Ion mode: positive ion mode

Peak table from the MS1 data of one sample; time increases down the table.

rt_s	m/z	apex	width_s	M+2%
250	762.869	5.2e4	2	-
250	746.637	5.2e4	2	-
250	944.573	5.0e4	4	-
250	747.436	4.7e4	2	-
250	762.668	1.2e5	2	-
250	628.219	1.1e5	2	-
250	771.471	1.0e5	2	-
250	762.263	9.9e4	2	-
250	762.467	9.6e4	2	-
250	959.583	9.0e4	2	-
250	635.720	8.5e4	2	-
250	639.221	8.3e4	3	-
250	761.679	8.3e4	2	-
250	771.078	7.9e4	2	-
250	634.731	7.9e4	3	-
250	763.444	7.7e4	2	-
250	630.891	7.6e4	2	-
250	642.896	6.6e4	2	-
250	637.575	6.5e4	2	-
250	752.467	6.4e4	2	-
250	958.843	6.4e4	2	-
250	635.077	6.2e4	2	-
250	630.573	5.9e4	1	-
250	637.388	5.8e4	5	-
250	632.227	5.4e4	2	-
250	633.723	5.3e4	2	-
250	628.052	5.2e4	2	-
250	637.219	5.0e4	1	-
250	732.117	3.8e4	3	-
251	771.272	1.2e5	2	-
251	643.727	1.1e5	4	-
251	645.734	1.1e5	3	-
251	780.078	9.9e4	2	-
251	761.473	9.4e4	3	-
251	770.475	9.0e4	3	-
251	650.232	8.9e4	2	-
251	638.226	8.8e4	3	-
251	646.734	8.5e4	3	-
251	758.469	8.3e4	3	-
251	958.590	7.9e4	2	-
